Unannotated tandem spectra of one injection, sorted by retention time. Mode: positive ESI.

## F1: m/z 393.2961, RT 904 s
#m/z (Th)	norm. int.
149.024	999
174.990	219
170.997	212
189.003	126
158.996	125
198.999	120
167.043	118
313.167	116
393.291	95
213.042	92
165.022	89
126.971	80
264.266	79
173.008	74
139.996	71
140.069	70
311.153	70
114.997	69
150.030	68
350.401	67
187.019	65
177.014	64
157.007	63
367.185	63
139.003	62
173.027	62
179.035	62
184.892	62
287.157	61
348.216	61
355.123	61
156.982	60
170.971	60
206.114	60
246.949	60
391.321	60

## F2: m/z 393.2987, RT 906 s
#m/z (Th)	norm. int.
149.024	999
170.995	191
185.013	149
199.024	146
158.995	136
184.984	131
331.177	126
167.033	125
173.011	122
393.294	121
189.001	116
191.025	107
184.074	105
150.027	98
174.989	91
307.141	90
157.019	88
176.999	87
198.999	87
179.012	86
391.296	86
227.068	84
298.144	84
142.999	81
241.068	81
391.230	77
372.207	76
116.971	70
229.033	68
163.997	66
213.036	66
150.974	65
270.245	65
281.102	65
98.964	63
147.000	63

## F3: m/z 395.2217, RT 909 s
#m/z (Th)	norm. int.
174.989	999
158.994	702
189.005	620
185.011	509
181.050	480
173.010	472
170.996	460
184.986	451
313.165	369
156.978	354
199.024	329
191.000	324
177.002	308
176.987	293
331.175	291
153.023	260
142.999	259
154.997	258
130.999	253
155.034	252
116.974	247
187.026	241
167.038	233
167.011	231
213.042	225
187.008	219
157.030	218
211.082	210
160.990	208
139.999	204
315.160	204
140.994	201
145.014	200
213.014	191
162.990	185
193.019	172

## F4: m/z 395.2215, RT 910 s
#m/z (Th)	norm. int.
170.994	999
173.009	856
184.986	655
174.992	567
189.007	521
313.166	463
131.001	422
142.999	359
158.995	353
199.004	336
186.980	283
185.011	280
314.171	272
152.994	266
153.022	263
116.974	255
349.185	255
156.981	254
155.036	240
331.178	240
200.996	230
195.065	227
177.010	225
140.997	224
187.029	222
199.026	214
201.020	212
181.054	206
125.983	205
209.080	191
128.986	185
118.972	184
176.986	182
367.201	181
98.975	179
155.015	179

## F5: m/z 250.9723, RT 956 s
#m/z (Th)	norm. int.
115.960	999
133.969	262
97.995	182
126.968	132
229.956	122
161.068	114
111.991	103
181.879	99
114.961	97
165.037	94
100.990	92
177.909	92
190.877	92
128.897	91
132.978	91
149.945	91
204.934	91
135.919	89
146.973	89
186.914	89
156.883	88
213.017	88
203.171	86
110.954	85
133.945	85
190.933	85
185.929	83
227.964	83
113.962	80
176.029	80
176.945	75
194.949	75
104.101	72
117.958	72
142.922	72
199.858	72

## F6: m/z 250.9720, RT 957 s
#m/z (Th)	norm. int.
115.960	999
133.968	163
97.993	117
117.964	106
113.965	91
203.934	90
115.984	78
193.970	77
170.972	73
172.915	73
183.111	73
207.123	72
225.866	69
225.902	69
145.066	68
190.926	68
131.977	65
203.903	65
131.935	63
99.983	62
174.894	58
193.074	58
141.954	57
166.950	57
201.867	57
116.963	56
167.912	56
189.066	55
111.967	54
183.865	54
189.980	54
165.071	53
201.907	53
151.979	52
207.869	52
226.905	52

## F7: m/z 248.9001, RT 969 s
#m/z (Th)	norm. int.
115.960	999
133.970	316
114.964	166
124.091	134
113.964	124
190.867	113
186.928	105
165.043	87
61.032	84
116.959	83
127.049	79
201.873	78
151.045	77
224.890	77
101.076	75
204.883	74
126.045	73
205.935	73
230.913	73
180.881	70
190.109	70
128.899	69
149.133	69
171.031	69
192.873	69
240.017	69
117.990	68
126.964	68
209.919	68
188.918	67
234.887	67
112.952	66
148.086	66
163.026	66
218.830	66
225.887	66

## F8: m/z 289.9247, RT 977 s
#m/z (Th)	norm. int.
115.960	999
133.970	353
190.872	304
192.909	272
174.904	171
227.961	143
237.905	142
226.934	120
156.990	119
127.892	117
154.000	114
186.134	112
207.893	112
118.921	109
227.893	109
164.915	107
174.096	107
228.175	107
111.896	102
116.965	102
156.885	102
188.864	102
228.887	99
283.812	99
173.871	98
200.868	98
259.900	98
128.868	96
161.863	96
109.100	94
168.980	94
236.883	94
243.922	94
246.902	94
284.037	94
140.909	93

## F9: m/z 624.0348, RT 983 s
#m/z (Th)	norm. int.
622.029	999
540.005	135
477.987	92
558.021	76
455.989	64
413.980	58
393.967	44
331.952	36

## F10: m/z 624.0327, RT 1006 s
#m/z (Th)	norm. int.
622.029	999
540.004	154
477.991	60
475.993	51
393.972	50
558.017	47
455.990	39
415.969	33
413.976	32
624.035	31
541.009	31

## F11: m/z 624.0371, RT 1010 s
#m/z (Th)	norm. int.
622.028	999
540.006	219
477.990	67
558.018	62
455.989	53
413.977	53
475.996	44
329.961	36
393.969	33

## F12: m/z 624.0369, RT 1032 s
#m/z (Th)	norm. int.
622.030	999
540.008	167
477.987	101
455.989	59
475.992	51
624.034	48
393.972	42
331.961	42
541.001	39
558.015	34
415.970	32

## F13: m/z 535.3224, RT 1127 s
#m/z (Th)	norm. int.
535.323	999
532.399	137
268.953	135
312.995	135
168.039	126
211.092	124
307.075	124
308.973	124
279.283	123
159.048	119
284.938	119
368.981	117
493.575	114
371.697	112
478.079	112
196.038	108
223.081	108
206.968	106
255.223	106
325.032	106
133.063	103
139.035	103
183.106	103
420.194	103
231.045	99
327.020	99
519.339	97
175.149	96
309.277	96
489.402	96
204.070	94
237.069	94
247.239	94
340.936	94
510.220	94
140.068	92

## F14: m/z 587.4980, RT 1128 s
#m/z (Th)	norm. int.
587.503	999
305.247	234
264.268	145
242.907	138
411.329	138
109.102	134
184.901	128
228.809	123
156.004	121
140.068	117
351.040	117
285.119	115
303.210	113
485.127	108
299.047	106
334.240	106
481.230	106
261.102	104
106.927	102
309.168	102
553.387	102
299.143	100
351.242	100
361.262	100
184.069	98
288.143	98
309.025	98
204.084	96
293.211	96
296.823	96
344.708	96
489.661	96
252.262	94
117.079	91
121.061	91
257.033	91

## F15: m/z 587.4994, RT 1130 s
#m/z (Th)	norm. int.
587.499	999
305.243	440
351.245	183
435.106	173
505.239	168
325.943	163
485.185	160
153.025	158
328.236	158
155.935	155
242.109	153
337.966	153
151.106	150
352.241	150
437.103	150
383.049	147
386.988	147
356.920	145
139.057	142
231.051	142
304.777	142
255.150	140
268.050	140
184.073	137
268.135	137
264.274	135
239.235	132
250.066	132
293.252	132
301.133	132
318.287	132
327.225	132
252.275	130
323.968	130
400.887	130
511.145	130

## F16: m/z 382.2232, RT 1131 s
#m/z (Th)	norm. int.
214.251	999
189.009	829
143.006	688
310.817	688
157.124	679
189.063	679
185.006	669
149.094	660
315.880	650
173.988	641
167.040	622
183.119	622
259.102	613
335.169	603
185.072	594
339.220	594
336.298	584
215.023	575
284.298	575
342.211	575
149.138	565
341.202	565
340.199	556
142.122	547
349.318	547
190.092	537
267.091	537
125.931	528
233.116	518
380.389	518
263.052	509
111.046	500
213.185	500
183.028	490
184.027	490
219.218	490

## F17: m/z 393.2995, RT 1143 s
#m/z (Th)	norm. int.
149.024	999
189.005	276
150.028	246
174.989	238
230.070	220
393.295	220
131.002	206
173.006	190
185.008	183
115.968	173
184.982	162
161.020	129
219.070	127
391.254	127
282.224	120
257.096	119
159.024	117
214.031	117
126.965	115
134.093	115
166.124	115
355.228	115
171.030	114
174.022	114
141.992	112
179.031	112
140.997	110
170.993	110
235.099	108
228.058	107
249.102	107
357.224	107
160.972	103
294.138	103
189.035	101
237.893	101

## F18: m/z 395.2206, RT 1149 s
#m/z (Th)	norm. int.
174.989	999
189.006	939
170.994	898
173.011	660
185.009	629
158.995	547
184.987	507
176.985	495
187.002	476
199.026	422
156.979	407
167.036	393
157.014	381
186.984	362
116.974	345
160.990	336
213.041	333
131.000	329
313.165	329
203.021	324
152.994	308
153.019	306
187.024	303
190.999	294
118.977	291
199.000	288
140.994	287
181.053	271
331.174	270
367.201	263
143.001	252
145.016	232
98.974	229
197.064	229
126.968	220
349.182	217

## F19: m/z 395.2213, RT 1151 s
#m/z (Th)	norm. int.
174.990	999
158.994	744
170.996	622
185.012	587
189.004	554
173.010	551
331.177	548
184.987	438
187.023	390
313.169	328
131.001	327
145.015	310
181.051	282
116.973	275
199.001	263
167.036	262
155.035	254
199.022	254
209.084	254
156.977	245
140.003	237
201.020	230
157.015	225
158.974	218
186.981	210
115.966	207
195.067	200
176.989	195
314.174	188
185.994	180
126.969	176
169.034	165
147.007	164
155.016	161
153.017	160
143.001	159

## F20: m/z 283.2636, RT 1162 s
#m/z (Th)	norm. int.
115.966	999
228.894	552
192.871	541
233.901	477
202.866	416
230.871	388
210.884	345
238.875	306
261.894	293
215.893	268
220.869	230
235.879	207
157.987	188
116.973	168
216.893	164
190.872	163
125.962	152
127.971	148
216.863	139
221.876	138
193.874	130
170.013	129
227.869	127
121.107	125
172.090	123
211.884	123
133.101	122
99.967	118
107.083	118
199.878	118
256.829	118
151.986	116
177.093	116
183.876	116
189.879	116
229.900	116

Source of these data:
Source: Homo sapiens
Instrument: maXis
Study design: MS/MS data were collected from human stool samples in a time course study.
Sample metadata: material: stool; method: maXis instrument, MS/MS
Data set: Human Stool Study from Human Stool
Keywords: Human, Time Course, Stool
